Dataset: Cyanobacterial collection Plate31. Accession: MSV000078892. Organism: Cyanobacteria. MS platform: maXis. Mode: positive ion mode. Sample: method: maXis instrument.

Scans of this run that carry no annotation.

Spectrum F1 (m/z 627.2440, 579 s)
mz[172.0916]=8
mz[265.1814]=9
mz[361.2390]=9
mz[364.3209]=8
mz[447.4081]=8
mz[494.1786]=16
mz[495.2149]=15
mz[497.1941]=11
mz[504.2451]=9
mz[505.3093]=9
mz[507.1848]=8
mz[514.3101]=9
mz[521.2115]=12
mz[539.8542]=8
mz[552.2013]=15
mz[567.2120]=45
mz[567.6950]=9
mz[568.2208]=23
mz[569.2065]=21
mz[570.2009]=14
mz[580.1196]=10
mz[588.5000]=8
mz[591.2645]=17
mz[592.2646]=12
mz[600.2321]=10
mz[624.8442]=10
mz[625.4303]=8
mz[627.2364]=100

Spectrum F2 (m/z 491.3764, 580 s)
mz[111.1199]=40
mz[144.0757]=50
mz[252.1296]=41
mz[257.2112]=40
mz[275.1867]=44
mz[288.9279]=39
mz[293.2027]=35
mz[297.2514]=55
mz[301.1346]=47
mz[312.8295]=41
mz[316.8765]=48
mz[336.3618]=37
mz[346.4299]=36
mz[360.9743]=38
mz[362.6741]=41
mz[364.8909]=38
mz[365.1418]=37
mz[378.8642]=39
mz[379.9884]=42
mz[413.2349]=37
mz[418.0674]=37
mz[422.1548]=38
mz[430.9591]=37
mz[433.7524]=35
mz[449.3466]=100
mz[475.3064]=35
mz[488.8391]=38
mz[489.3320]=39

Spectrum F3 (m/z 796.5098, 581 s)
mz[137.0560]=37
mz[149.0627]=34
mz[155.0703]=36
mz[203.0421]=34
mz[206.8457]=35
mz[226.1654]=39
mz[227.9648]=37
mz[233.1686]=40
mz[346.2733]=35
mz[362.9383]=48
mz[367.0980]=48
mz[405.2579]=61
mz[411.9601]=53
mz[498.8949]=36
mz[535.2153]=35
mz[555.8253]=43
mz[581.3683]=75
mz[582.3717]=43
mz[583.4108]=38
mz[607.3837]=100
mz[608.3731]=74
mz[624.6632]=35
mz[630.4815]=35
mz[687.4006]=37
mz[693.5245]=35
mz[793.5786]=53
mz[794.5114]=56
mz[794.6289]=35

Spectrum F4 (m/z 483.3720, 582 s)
mz[111.1214]=20
mz[178.9912]=18
mz[180.0926]=17
mz[205.0831]=19
mz[232.1331]=18
mz[233.9926]=25
mz[236.2359]=18
mz[302.8625]=18
mz[303.7463]=18
mz[309.2724]=18
mz[312.3002]=18
mz[319.2424]=18
mz[342.2441]=20
mz[351.2867]=18
mz[389.3821]=19
mz[391.3914]=19
mz[393.9865]=23
mz[394.2512]=19
mz[424.2654]=19
mz[434.9948]=21
mz[453.8530]=17
mz[478.5161]=18
mz[480.5462]=100
mz[481.3085]=18
mz[481.3459]=20
mz[481.3739]=31
mz[481.5256]=17
mz[481.5565]=45

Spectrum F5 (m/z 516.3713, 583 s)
mz[130.9942]=68
mz[163.1455]=77
mz[167.0709]=67
mz[178.0658]=72
mz[185.9077]=82
mz[207.0200]=72
mz[220.1360]=68
mz[245.0744]=68
mz[272.1611]=80
mz[304.2633]=65
mz[309.3141]=88
mz[317.1514]=63
mz[348.2086]=80
mz[348.3201]=60
mz[373.3816]=60
mz[380.8290]=65
mz[404.2603]=72
mz[446.3752]=63
mz[457.1789]=72
mz[477.3109]=68
mz[491.2203]=63
mz[497.2686]=67
mz[499.7436]=83
mz[499.9038]=60
mz[500.5581]=92
mz[513.3859]=72
mz[514.3589]=62
mz[514.7321]=100

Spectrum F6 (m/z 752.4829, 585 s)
mz[213.0798]=5
mz[216.1453]=6
mz[218.1353]=8
mz[408.2110]=5
mz[432.2881]=5
mz[521.2358]=8
mz[537.3356]=27
mz[538.3338]=12
mz[563.3510]=28
mz[564.3578]=8
mz[565.3424]=7
mz[601.0042]=5
mz[611.0281]=6
mz[614.3829]=6
mz[653.3292]=6
mz[693.3318]=7
mz[693.4711]=6
mz[695.3477]=6
mz[696.3485]=8
mz[709.3742]=100
mz[709.5261]=7
mz[710.3816]=49
mz[711.3746]=52
mz[711.4686]=5
mz[712.3747]=24
mz[714.3655]=6
mz[733.4706]=6
mz[750.5007]=5

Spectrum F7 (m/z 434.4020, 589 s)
mz[114.9365]=6
mz[124.0726]=4
mz[135.0503]=5
mz[152.9882]=6
mz[154.0436]=6
mz[180.1062]=6
mz[184.8891]=11
mz[193.2350]=6
mz[197.1165]=9
mz[228.2745]=6
mz[237.0748]=5
mz[257.1115]=7
mz[291.1538]=6
mz[301.1475]=6
mz[303.9688]=5
mz[314.2558]=6
mz[320.3035]=7
mz[320.8503]=8
mz[321.8548]=5
mz[362.2979]=5
mz[367.2049]=5
mz[401.1418]=6
mz[410.2292]=5
mz[415.3581]=5
mz[425.7842]=5
mz[432.2768]=5
mz[434.3966]=100

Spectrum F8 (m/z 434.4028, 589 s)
mz[112.1183]=100
mz[136.1140]=81
mz[143.0856]=79
mz[144.0872]=86
mz[154.0485]=86
mz[185.8890]=100
mz[194.7957]=70
mz[200.2105]=95
mz[222.9743]=65
mz[225.1370]=65
mz[240.1306]=98
mz[254.2410]=89
mz[259.1130]=67
mz[297.0790]=74
mz[299.1717]=79
mz[321.8548]=77
mz[330.7343]=79
mz[344.1065]=98
mz[349.6771]=72
mz[357.8077]=70
mz[366.9227]=81
mz[390.7978]=67
mz[398.1618]=77
mz[401.0302]=86
mz[410.2170]=79
mz[416.4156]=68
mz[417.2415]=93
mz[431.4579]=72

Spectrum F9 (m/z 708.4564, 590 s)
mz[55.9690]=56
mz[145.1259]=43
mz[145.9687]=46
mz[149.0554]=48
mz[172.1146]=45
mz[296.7258]=44
mz[296.9487]=46
mz[313.2828]=50
mz[327.0924]=45
mz[331.2231]=47
mz[373.3207]=79
mz[404.3330]=58
mz[413.2699]=66
mz[483.4359]=45
mz[493.3248]=91
mz[519.3214]=55
mz[519.8659]=45
mz[520.3395]=78
mz[520.3925]=46
mz[571.2933]=47
mz[591.1228]=44
mz[631.4315]=59
mz[642.9206]=51
mz[672.9249]=45
mz[673.9837]=48
mz[705.5273]=59
mz[706.4771]=100
mz[706.4918]=57

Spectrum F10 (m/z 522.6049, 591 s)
mz[69.8835]=42
mz[138.9075]=35
mz[221.1502]=42
mz[240.1705]=37
mz[261.2992]=42
mz[278.2394]=37
mz[306.0506]=37
mz[309.1948]=44
mz[319.0863]=36
mz[333.7741]=45
mz[335.1353]=36
mz[342.1786]=38
mz[349.2693]=36
mz[365.3954]=38
mz[371.2967]=36
mz[386.2197]=32
mz[420.8539]=36
mz[431.7388]=32
mz[437.3151]=100
mz[453.7941]=35
mz[488.3333]=66
mz[488.8374]=36
mz[502.4592]=57
mz[504.3908]=36
mz[519.3303]=35
mz[519.3709]=33
mz[519.5571]=34
mz[520.3785]=57

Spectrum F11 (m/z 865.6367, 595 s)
mz[128.9053]=12
mz[143.1717]=11
mz[233.1875]=10
mz[239.0561]=11
mz[272.8258]=10
mz[277.1525]=11
mz[279.1540]=12
mz[315.2028]=11
mz[326.3162]=11
mz[345.1788]=11
mz[362.9241]=12
mz[403.7700]=15
mz[447.2395]=18
mz[452.3552]=13
mz[457.7639]=11
mz[520.2504]=16
mz[533.2567]=67
mz[549.2679]=11
mz[559.4691]=13
mz[562.7644]=11
mz[592.2673]=66
mz[593.2784]=100
mz[622.2200]=11
mz[660.5191]=11
mz[664.4607]=12
mz[775.7015]=12
mz[859.5097]=11
mz[861.5733]=12

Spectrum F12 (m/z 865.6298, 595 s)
mz[177.1192]=9
mz[226.9465]=22
mz[247.1354]=11
mz[295.1851]=11
mz[394.3585]=9
mz[419.3571]=10
mz[456.8477]=10
mz[475.3137]=9
mz[478.6736]=9
mz[482.2507]=10
mz[494.5626]=19
mz[519.2897]=10
mz[524.8375]=11
mz[533.2488]=28
mz[534.2537]=16
mz[562.4750]=9
mz[577.3027]=9
mz[582.8630]=11
mz[592.2661]=29
mz[593.2755]=100
mz[594.2838]=9
mz[608.2779]=9
mz[667.3298]=9
mz[675.3691]=8
mz[729.3642]=10
mz[863.6172]=8
mz[864.0667]=9
mz[865.6193]=56

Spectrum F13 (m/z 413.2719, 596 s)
mz[114.0910]=13
mz[125.0923]=9
mz[134.0928]=10
mz[135.1106]=10
mz[140.9606]=9
mz[141.1284]=12
mz[143.0858]=10
mz[149.0979]=13
mz[151.1207]=14
mz[156.0560]=9
mz[171.1214]=12
mz[179.1035]=10
mz[197.1390]=11
mz[201.1270]=10
mz[212.1432]=10
mz[212.2360]=14
mz[243.0044]=11
mz[266.0858]=9
mz[272.1946]=10
mz[276.0267]=12
mz[298.1677]=12
mz[301.2109]=11
mz[335.3399]=12
mz[410.3827]=10
mz[410.4761]=32
mz[411.3127]=10
mz[411.4736]=17
mz[413.2663]=100

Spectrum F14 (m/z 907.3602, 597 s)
mz[118.0382]=8
mz[198.0398]=9
mz[226.9465]=11
mz[266.2579]=7
mz[317.2054]=8
mz[339.2288]=9
mz[438.3188]=13
mz[481.2378]=8
mz[488.2750]=8
mz[516.2516]=9
mz[519.2378]=7
mz[522.5981]=7
mz[533.3068]=8
mz[548.2667]=8
mz[575.2676]=8
mz[576.2774]=12
mz[635.9159]=9
mz[661.3093]=8
mz[662.3027]=15
mz[674.5063]=7
mz[699.3499]=8
mz[722.3408]=7
mz[839.8251]=8
mz[851.2662]=9
mz[903.5650]=17
mz[903.6420]=12
mz[904.5639]=11
mz[907.3470]=100

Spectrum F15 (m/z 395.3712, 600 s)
mz[123.1128]=7
mz[131.0863]=7
mz[133.0980]=8
mz[135.1156]=8
mz[145.1016]=26
mz[147.1176]=17
mz[149.1337]=7
mz[157.1049]=7
mz[158.1093]=8
mz[159.1196]=7
mz[160.1277]=7
mz[185.1334]=8
mz[195.1216]=7
mz[198.1272]=7
mz[207.1156]=10
mz[210.7894]=7
mz[227.1851]=9
mz[231.2135]=7
mz[247.2365]=6
mz[255.2012]=7
mz[270.9326]=8
mz[301.2798]=8
mz[344.0893]=8
mz[393.0410]=8
mz[393.2042]=10
mz[393.2982]=100
mz[393.3580]=7
mz[395.3666]=37

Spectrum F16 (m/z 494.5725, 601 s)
mz[133.0299]=4
mz[158.9697]=8
mz[238.0724]=4
mz[256.2576]=3
mz[267.9823]=4
mz[270.3208]=4
mz[271.3223]=4
mz[272.2705]=3
mz[288.9140]=3
mz[308.3294]=3
mz[326.0538]=4
mz[327.2192]=3
mz[347.0969]=4
mz[360.3217]=9
mz[382.3429]=4
mz[387.2228]=3
mz[406.0166]=3
mz[406.2452]=4
mz[413.2672]=6
mz[417.4082]=4
mz[421.8888]=3
mz[439.8584]=3
mz[442.3705]=4
mz[474.3131]=4
mz[480.4225]=4
mz[492.3718]=3
mz[492.5430]=7
mz[494.5658]=100

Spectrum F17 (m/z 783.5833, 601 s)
mz[189.0180]=2
mz[301.1393]=9
mz[302.1556]=2
mz[393.2979]=100
mz[394.3014]=28
mz[395.3052]=5
mz[413.2678]=49
mz[414.2661]=22
mz[415.2666]=2
mz[497.3017]=3
mz[779.5191]=2
mz[780.5195]=3
mz[781.4417]=2

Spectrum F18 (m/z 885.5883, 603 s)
mz[301.1405]=4
mz[413.2652]=32
mz[414.2689]=6
mz[494.5668]=9
mz[495.2996]=100
mz[496.3027]=31
mz[497.3028]=8

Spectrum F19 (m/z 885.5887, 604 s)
mz[301.1420]=3
mz[410.4701]=3
mz[413.2667]=35
mz[414.2693]=10
mz[415.2695]=3
mz[494.5607]=5
mz[495.3010]=100
mz[495.5647]=2
mz[496.3003]=26
mz[497.3050]=6
mz[515.2422]=2
mz[609.2803]=3
mz[885.5836]=7

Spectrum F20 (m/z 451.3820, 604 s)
mz[92.1249]=6
mz[138.1256]=6
mz[145.1048]=7
mz[178.9867]=6
mz[184.8869]=8
mz[189.0177]=7
mz[226.1272]=10
mz[338.3357]=6
mz[378.8835]=8
mz[381.3008]=13
mz[389.7098]=6
mz[413.2667]=100
mz[414.2737]=11
mz[416.9073]=6
mz[449.2831]=6
mz[451.3784]=94

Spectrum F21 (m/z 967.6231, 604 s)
mz[184.8869]=8
mz[187.1535]=9
mz[226.9462]=9
mz[289.0632]=8
mz[289.1613]=8
mz[321.2240]=8
mz[335.1223]=8
mz[386.9801]=7
mz[397.3136]=8
mz[444.3360]=9
mz[445.2343]=9
mz[489.6666]=10
mz[491.3631]=9
mz[493.3394]=9
mz[494.5679]=17
mz[495.3001]=100
mz[495.5620]=28
mz[496.3024]=49
mz[496.5476]=7
mz[497.3011]=10
mz[524.5974]=7
mz[575.3790]=8
mz[673.4329]=9
mz[702.3439]=9
mz[721.9839]=11
mz[762.3073]=8
mz[965.1451]=8
mz[965.6831]=13

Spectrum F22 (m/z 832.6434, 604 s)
mz[200.9467]=4
mz[224.2278]=5
mz[227.9595]=4
mz[296.0414]=4
mz[321.2062]=5
mz[335.1875]=4
mz[357.1804]=5
mz[360.2334]=4
mz[370.8226]=4
mz[371.2136]=5
mz[417.3230]=4
mz[425.3708]=4
mz[442.3239]=4
mz[443.2082]=4
mz[494.5472]=9
mz[495.3013]=100
mz[495.3879]=5
mz[495.4794]=4
mz[495.5580]=10
mz[496.3060]=24
mz[496.5255]=8
mz[497.2988]=14
mz[498.3276]=4
mz[558.2554]=5
mz[566.8891]=4
mz[713.3857]=4
mz[829.4916]=5
mz[829.5343]=5

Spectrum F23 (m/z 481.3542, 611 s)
mz[120.0856]=16
mz[144.1394]=15
mz[166.0973]=16
mz[224.2115]=15
mz[228.2346]=29
mz[245.9129]=14
mz[256.2622]=30
mz[256.3020]=23
mz[265.1796]=14
mz[265.1863]=25
mz[266.1793]=15
mz[272.7815]=14
mz[283.1937]=15
mz[305.2426]=28
mz[309.8216]=14
mz[342.8624]=15
mz[393.0818]=16
mz[393.2928]=100
mz[394.2944]=20
mz[395.3078]=14
mz[400.2243]=15
mz[413.2679]=29
mz[425.2641]=88
mz[426.2682]=21
mz[427.1104]=14
mz[427.2608]=15
mz[474.3407]=17
mz[479.3462]=14

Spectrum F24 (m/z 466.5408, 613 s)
mz[121.1074]=7
mz[123.1165]=5
mz[174.9920]=5
mz[214.2480]=4
mz[221.1074]=4
mz[221.1577]=5
mz[226.2059]=6
mz[242.2825]=5
mz[278.2843]=6
mz[359.2081]=5
mz[375.2560]=5
mz[396.0783]=5
mz[407.2865]=5
mz[408.2430]=5
mz[426.3129]=4
mz[427.2818]=4
mz[427.3943]=5
mz[466.5367]=100

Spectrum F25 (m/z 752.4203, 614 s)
mz[118.9488]=8
mz[163.0756]=8
mz[233.9184]=7
mz[310.3784]=7
mz[325.1860]=7
mz[344.9067]=8
mz[345.1387]=7
mz[362.3381]=8
mz[362.9445]=9
mz[413.2683]=63
mz[414.2715]=18
mz[415.2779]=10
mz[417.3123]=8
mz[521.3861]=8
mz[539.2552]=8
mz[578.3142]=8
mz[616.4844]=10
mz[693.3492]=10
mz[709.3840]=100
mz[710.3842]=70
mz[711.3787]=60
mz[712.3943]=17
mz[713.3869]=15
mz[713.4800]=11
mz[714.3681]=8
mz[749.5148]=10
mz[750.2474]=8
mz[750.5669]=12

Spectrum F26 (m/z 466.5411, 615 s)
mz[116.0531]=7
mz[125.1392]=8
mz[128.9549]=7
mz[219.0927]=7
mz[242.2857]=6
mz[246.7668]=6
mz[294.0754]=7
mz[301.1929]=6
mz[312.8256]=8
mz[397.2259]=11
mz[428.2732]=7
mz[463.3673]=6
mz[464.3360]=6
mz[464.3918]=6
mz[464.4647]=6
mz[466.5360]=100

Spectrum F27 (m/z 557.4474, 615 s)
mz[122.0989]=6
mz[147.1278]=5
mz[237.1519]=6
mz[243.9922]=7
mz[249.1015]=5
mz[260.1429]=6
mz[267.2821]=6
mz[275.1241]=5
mz[284.3115]=5
mz[310.7346]=6
mz[315.2026]=7
mz[339.1998]=5
mz[343.1760]=5
mz[362.8708]=5
mz[386.2323]=5
mz[409.2026]=5
mz[414.2667]=6
mz[471.3102]=11
mz[495.8733]=6
mz[516.2792]=5
mz[543.8702]=5
mz[554.3474]=11
mz[554.3627]=13
mz[554.5180]=9
mz[554.8883]=8
mz[555.3729]=18
mz[555.5730]=6
mz[557.4404]=100

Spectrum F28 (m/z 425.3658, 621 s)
mz[93.9812]=4
mz[119.0850]=3
mz[121.0970]=3
mz[125.0901]=3
mz[133.1078]=3
mz[135.1106]=3
mz[146.1180]=3
mz[157.1033]=3
mz[159.1218]=3
mz[161.0984]=3
mz[173.1329]=3
mz[175.1543]=3
mz[183.1237]=3
mz[187.1400]=3
mz[197.1309]=4
mz[199.1536]=3
mz[225.0417]=4
mz[251.8826]=3
mz[253.1762]=3
mz[260.8815]=3
mz[269.1757]=3
mz[270.3197]=3
mz[329.2487]=3
mz[330.3185]=3
mz[349.2428]=3
mz[352.7252]=3
mz[360.3189]=3
mz[425.3600]=100

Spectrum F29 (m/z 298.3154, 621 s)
mz[91.1170]=5
mz[155.1003]=5
mz[159.9715]=6
mz[160.9670]=6
mz[165.9131]=5
mz[167.1125]=6
mz[182.8895]=5
mz[184.8882]=11
mz[237.1517]=5
mz[250.9801]=6
mz[277.2250]=5
mz[280.3186]=6
mz[293.2055]=8
mz[298.3113]=100

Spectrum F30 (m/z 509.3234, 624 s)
mz[62.0336]=77
mz[95.1302]=57
mz[209.0375]=54
mz[230.1468]=63
mz[255.7134]=89
mz[277.3468]=62
mz[289.0612]=86
mz[307.0365]=58
mz[312.8998]=69
mz[331.9061]=54
mz[364.9375]=78
mz[369.4501]=62
mz[371.9107]=54
mz[382.1341]=66
mz[410.1696]=55
mz[433.9733]=55
mz[438.3844]=54
mz[439.3560]=72
mz[449.3682]=68
mz[454.5057]=55
mz[466.3718]=60
mz[475.4953]=68
mz[475.6646]=55
mz[490.7698]=66
mz[497.3671]=62
mz[507.5929]=63
mz[507.6702]=100
mz[507.7156]=58

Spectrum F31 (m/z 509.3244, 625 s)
mz[117.1233]=59
mz[152.1402]=61
mz[163.1880]=53
mz[188.0630]=68
mz[229.8761]=80
mz[235.2640]=67
mz[238.9758]=60
mz[250.3137]=55
mz[256.8749]=59
mz[269.0818]=60
mz[277.2600]=56
mz[285.3420]=71
mz[306.9699]=59
mz[348.6523]=55
mz[357.3207]=51
mz[371.1092]=56
mz[371.2473]=52
mz[403.3257]=51
mz[441.0698]=59
mz[460.2866]=57
mz[475.6668]=75
mz[503.5386]=51
mz[506.7103]=52
mz[507.2795]=68
mz[507.4680]=53
mz[507.5009]=100
mz[507.5459]=69
mz[507.6113]=57

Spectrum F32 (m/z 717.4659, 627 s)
mz[159.1121]=35
mz[171.2224]=33
mz[225.2083]=29
mz[226.9962]=61
mz[249.2383]=48
mz[317.2292]=31
mz[317.9742]=33
mz[322.3690]=30
mz[349.2702]=100
mz[375.4173]=48
mz[379.2682]=35
mz[381.4144]=45
mz[403.2981]=31
mz[405.3175]=37
mz[431.0011]=44
mz[433.3823]=31
mz[435.2780]=31
mz[452.3826]=30
mz[489.3477]=93
mz[499.0213]=38
mz[508.3538]=32
mz[512.4953]=31
mz[713.6893]=30
mz[714.5419]=36
mz[714.6229]=54
mz[714.6667]=41
mz[715.6053]=34
mz[715.8892]=31

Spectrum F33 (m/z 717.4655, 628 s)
mz[136.0657]=17
mz[163.0719]=31
mz[163.1847]=19
mz[226.9929]=33
mz[255.1071]=17
mz[263.1490]=19
mz[282.3363]=18
mz[349.2690]=100
mz[350.2748]=48
mz[391.3216]=41
mz[405.3282]=18
mz[406.3527]=17
mz[407.2720]=17
mz[409.3594]=17
mz[431.0020]=36
mz[446.9693]=27
mz[483.4051]=21
mz[489.3493]=60
mz[503.3700]=18
mz[531.1303]=17
mz[600.5262]=18
mz[668.3585]=17
mz[685.5931]=25
mz[685.6452]=17
mz[713.5737]=28
mz[714.6039]=18
mz[714.6660]=17
mz[715.6118]=19

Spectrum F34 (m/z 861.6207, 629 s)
mz[233.1137]=60
mz[277.2144]=64
mz[293.0209]=65
mz[320.8519]=100
mz[331.1937]=62
mz[362.9477]=64
mz[368.2502]=70
mz[373.1895]=56
mz[379.9209]=56
mz[381.3244]=56
mz[383.2371]=59
mz[462.3640]=72
mz[508.5649]=62
mz[522.5894]=78
mz[545.1272]=60
mz[569.2206]=65
mz[587.3877]=60
mz[622.5405]=72
mz[711.4794]=60
mz[726.8663]=72
mz[743.4810]=70
mz[766.4641]=60
mz[797.5511]=59
mz[858.1418]=64
mz[858.5780]=73
mz[858.6414]=64
mz[859.3810]=62
mz[859.6082]=92

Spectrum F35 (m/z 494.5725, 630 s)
mz[101.0932]=36
mz[116.0464]=30
mz[135.0410]=30
mz[143.0689]=44
mz[144.0991]=35
mz[158.9653]=32
mz[180.8815]=31
mz[184.8836]=38
mz[204.9807]=38
mz[210.9966]=28
mz[229.0779]=38
mz[231.1974]=32
mz[242.2844]=100
mz[243.2800]=36
mz[277.1649]=34
mz[284.2974]=53
mz[291.9523]=29
mz[296.9314]=35
mz[298.3116]=36
mz[314.8204]=30
mz[340.0023]=28
mz[357.1340]=29
mz[424.7826]=28
mz[464.0948]=32
mz[467.7936]=35
mz[489.3083]=33
mz[491.3252]=29
mz[492.5509]=80

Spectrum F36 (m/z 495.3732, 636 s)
mz[149.9952]=8
mz[184.8869]=8
mz[199.1676]=9
mz[217.1499]=8
mz[226.9473]=14
mz[239.1638]=13
mz[243.2841]=8
mz[251.9241]=8
mz[256.2671]=12
mz[279.1979]=26
mz[284.3117]=8
mz[290.1129]=10
mz[297.1948]=10
mz[316.6850]=9
mz[319.2650]=19
mz[320.2680]=9
mz[328.1631]=8
mz[339.3284]=8
mz[342.1976]=10
mz[366.2758]=10
mz[369.0693]=9
mz[407.3137]=100
mz[408.3148]=25
mz[471.8025]=13
mz[484.3127]=9
mz[492.5498]=12
mz[492.5951]=8
mz[493.3262]=12

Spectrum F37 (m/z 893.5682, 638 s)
mz[226.9464]=6
mz[235.1301]=5
mz[242.9207]=5
mz[274.1544]=5
mz[323.2698]=4
mz[465.2209]=6
mz[470.3590]=5
mz[493.3243]=10
mz[495.3140]=4
mz[524.2250]=5
mz[538.2364]=5
mz[539.2419]=100
mz[540.2441]=51
mz[542.2543]=8
mz[564.3353]=4
mz[570.2653]=5
mz[571.3890]=5
mz[584.2420]=5
mz[591.9172]=5
mz[615.2643]=6
mz[617.2448]=6
mz[623.3962]=5
mz[789.5056]=5
mz[825.4785]=9
mz[889.5606]=10
mz[890.7225]=5
mz[891.6137]=10
mz[893.5559]=38

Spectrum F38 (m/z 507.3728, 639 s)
mz[109.0939]=30
mz[111.1131]=28
mz[135.1221]=35
mz[149.0555]=28
mz[157.1268]=28
mz[184.8973]=26
mz[222.1579]=27
mz[237.1458]=56
mz[262.2558]=30
mz[279.0337]=27
mz[282.2812]=27
mz[293.2115]=26
mz[315.7324]=28
mz[332.2672]=26
mz[340.7810]=26
mz[355.4138]=31
mz[371.7997]=31
mz[401.1739]=27
mz[419.3130]=100
mz[420.3091]=43
mz[430.2271]=33
mz[441.2942]=39
mz[457.0905]=33
mz[466.3833]=27
mz[469.3967]=27
mz[499.3710]=30
mz[504.5080]=27
mz[504.8250]=34

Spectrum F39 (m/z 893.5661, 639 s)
mz[90.9745]=6
mz[166.0720]=6
mz[217.0762]=5
mz[263.1784]=6
mz[320.8702]=5
mz[346.7996]=5
mz[413.2662]=5
mz[422.8983]=5
mz[437.8146]=6
mz[439.2941]=6
mz[442.8846]=5
mz[474.5289]=6
mz[488.0901]=6
mz[493.3115]=6
mz[529.3751]=6
mz[539.2405]=100
mz[540.2476]=43
mz[541.2477]=13
mz[542.2354]=10
mz[555.2316]=6
mz[610.2663]=5
mz[633.5439]=6
mz[789.5129]=10
mz[889.5994]=8
mz[890.5714]=6
mz[890.9105]=8
mz[891.5929]=15
mz[893.5579]=41

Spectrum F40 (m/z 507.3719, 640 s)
mz[107.0844]=48
mz[112.0400]=52
mz[123.1164]=40
mz[184.8859]=40
mz[235.1229]=51
mz[237.1447]=83
mz[250.1192]=53
mz[250.2545]=40
mz[256.2902]=47
mz[257.2736]=53
mz[270.3056]=44
mz[286.9170]=43
mz[293.2050]=45
mz[306.8903]=44
mz[331.2619]=41
mz[354.3743]=43
mz[403.6520]=47
mz[419.3114]=71
mz[420.3184]=44
mz[424.1421]=54
mz[433.1865]=48
mz[437.1680]=52
mz[441.3086]=41
mz[442.3055]=100
mz[483.6754]=47
mz[504.4926]=63
mz[505.3351]=44
mz[505.4106]=60

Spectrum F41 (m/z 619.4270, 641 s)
mz[111.1209]=48
mz[129.1262]=44
mz[131.0853]=47
mz[147.1199]=49
mz[184.0561]=45
mz[189.0988]=45
mz[205.0752]=49
mz[223.0896]=57
mz[239.1410]=52
mz[283.2207]=51
mz[316.2019]=45
mz[320.2564]=47
mz[333.1981]=80
mz[336.1921]=53
mz[361.1968]=49
mz[403.2358]=60
mz[462.4019]=46
mz[503.5008]=72
mz[531.3678]=95
mz[532.3823]=65
mz[534.3672]=46
mz[546.4050]=59
mz[551.4409]=52
mz[553.3961]=59
mz[598.4845]=49
mz[616.4744]=48
mz[617.4275]=72
mz[617.4653]=100

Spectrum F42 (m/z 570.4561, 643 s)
mz[121.0981]=4
mz[122.0241]=3
mz[129.9513]=3
mz[152.0349]=3
mz[158.9639]=5
mz[162.9936]=3
mz[163.1181]=3
mz[180.0665]=3
mz[180.1467]=3
mz[184.8868]=3
mz[213.1157]=3
mz[226.9549]=5
mz[228.9580]=3
mz[251.1380]=3
mz[258.1598]=3
mz[271.0698]=3
mz[285.2587]=3
mz[307.1596]=3
mz[318.2435]=3
mz[362.9281]=3
mz[438.1568]=3
mz[439.1614]=3
mz[456.3257]=3
mz[460.2795]=3
mz[534.8068]=3
mz[553.3238]=4
mz[567.8652]=4
mz[570.4498]=100

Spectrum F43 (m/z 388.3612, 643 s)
mz[58.9469]=83
mz[135.0529]=90
mz[184.8949]=90
mz[252.8794]=73
mz[254.8894]=87
mz[256.2161]=71
mz[275.7923]=100
mz[309.2210]=73
mz[320.8743]=85
mz[385.2591]=75
mz[386.2821]=94

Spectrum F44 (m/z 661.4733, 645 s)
mz[128.0669]=9
mz[236.1200]=5
mz[252.8744]=7
mz[313.2620]=6
mz[319.2255]=6
mz[331.2017]=6
mz[376.3072]=6
mz[388.8688]=9
mz[405.1422]=5
mz[405.2617]=15
mz[406.2594]=8
mz[423.3120]=5
mz[443.3640]=6
mz[446.3008]=11
mz[452.7398]=6
mz[455.6579]=6
mz[459.0672]=6
mz[475.3171]=6
mz[476.3431]=5
mz[547.9852]=5
mz[550.7758]=5
mz[553.0892]=5
mz[572.4863]=6
mz[573.3981]=19
mz[658.4951]=7
mz[659.5269]=7
mz[659.7280]=6
mz[661.4651]=100

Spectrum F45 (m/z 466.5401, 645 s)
mz[112.9925]=67
mz[129.9985]=76
mz[133.0940]=91
mz[179.1142]=82
mz[204.1129]=100
mz[207.1351]=83
mz[212.0186]=100
mz[242.2836]=93
mz[247.0481]=72
mz[270.2804]=76
mz[272.0403]=67
mz[345.2856]=87
mz[351.9034]=89
mz[357.1120]=91
mz[367.8577]=78
mz[394.3946]=91
mz[402.8102]=78
mz[407.2722]=70
mz[419.1416]=98
mz[447.3819]=82
mz[448.3717]=100
mz[450.4391]=98
mz[461.9457]=72
mz[462.6775]=78
mz[463.4304]=72
mz[463.5126]=74
mz[464.3485]=69
mz[464.7131]=67

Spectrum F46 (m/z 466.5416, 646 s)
mz[102.0865]=6
mz[110.0628]=5
mz[135.0020]=4
mz[170.1571]=5
mz[172.1333]=5
mz[203.0312]=5
mz[208.0443]=6
mz[214.1221]=5
mz[214.2503]=6
mz[215.2740]=8
mz[226.9628]=10
mz[227.9623]=4
mz[240.9799]=4
mz[242.2849]=7
mz[243.2868]=9
mz[256.0631]=5
mz[279.0906]=5
mz[280.2556]=5
mz[296.3220]=5
mz[310.7242]=5
mz[356.8716]=5
mz[366.3671]=5
mz[409.2389]=5
mz[409.8551]=5
mz[421.6638]=4
mz[424.3080]=4
mz[464.5677]=5
mz[466.5362]=100

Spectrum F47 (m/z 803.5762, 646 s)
mz[157.0946]=10
mz[158.9635]=11
mz[199.1647]=10
mz[226.9516]=36
mz[227.0197]=9
mz[250.1234]=10
mz[294.2973]=9
mz[329.2743]=12
mz[333.2370]=12
mz[362.9195]=10
mz[405.2597]=100
mz[406.2643]=55
mz[407.2562]=11
mz[420.2958]=12
mz[430.8956]=11
mz[441.2951]=15
mz[446.2944]=12
mz[566.8942]=16
mz[724.3810]=9
mz[727.4911]=9
mz[766.5325]=13
mz[786.3856]=10
mz[799.3160]=9
mz[799.9553]=11
mz[800.4786]=12
mz[800.5799]=15
mz[801.5547]=19
mz[801.6848]=9

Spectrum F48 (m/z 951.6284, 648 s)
mz[75.9060]=9
mz[135.0434]=7
mz[151.0570]=7
mz[158.9671]=7
mz[226.9556]=10
mz[229.1895]=7
mz[256.2219]=9
mz[259.2156]=7
mz[289.1436]=7
mz[311.2886]=7
mz[329.0823]=8
mz[337.2045]=7
mz[399.3700]=9
mz[409.2260]=8
mz[461.7699]=7
mz[477.2595]=7
mz[498.9131]=8
mz[541.1760]=7
mz[602.5339]=7
mz[603.2132]=11
mz[679.3990]=9
mz[683.7479]=7
mz[718.8142]=7
mz[849.0546]=7
mz[948.6461]=10
mz[949.5956]=9
mz[949.6779]=7
mz[951.6199]=100

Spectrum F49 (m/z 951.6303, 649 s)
mz[121.1087]=75
mz[130.0734]=78
mz[173.1327]=100
mz[187.0357]=59
mz[199.0377]=59
mz[226.9523]=93
mz[260.2032]=63
mz[292.1562]=62
mz[347.1870]=74
mz[349.7480]=91
mz[364.9768]=62
mz[376.8702]=59
mz[388.8589]=58
mz[429.8137]=82
mz[455.3341]=61
mz[478.8429]=61
mz[502.9122]=83
mz[503.3005]=58
mz[524.8279]=63
mz[548.4360]=58
mz[607.3990]=62
mz[651.8676]=59
mz[743.4268]=61
mz[796.7532]=87
mz[798.4788]=72
mz[947.5637]=66
mz[947.6335]=76
mz[948.5956]=78

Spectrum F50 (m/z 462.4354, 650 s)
mz[87.9942]=85
mz[120.8394]=72
mz[158.9613]=86
mz[226.9501]=82
mz[242.2816]=69
mz[261.9171]=57
mz[275.2794]=62
mz[339.2062]=55
mz[393.2029]=52
mz[395.2202]=66
mz[421.3133]=38
mz[459.3393]=75
mz[460.2823]=66
mz[460.7953]=100

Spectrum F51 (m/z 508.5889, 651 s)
mz[158.9609]=7
mz[167.0739]=7
mz[227.1245]=6
mz[231.1796]=6
mz[255.2801]=6
mz[265.2587]=8
mz[270.3121]=10
mz[291.2357]=8
mz[306.8988]=8
mz[360.3915]=9
mz[370.9868]=9
mz[371.1478]=7
mz[418.4004]=7
mz[420.3240]=7
mz[430.0045]=6
mz[439.1568]=8
mz[441.3282]=6
mz[460.7915]=7
mz[469.3428]=7
mz[470.3379]=9
mz[476.2736]=9
mz[492.5502]=6
mz[497.9359]=6
mz[505.3307]=6
mz[505.4853]=7
mz[506.4009]=11
mz[506.5724]=7
mz[508.5821]=100
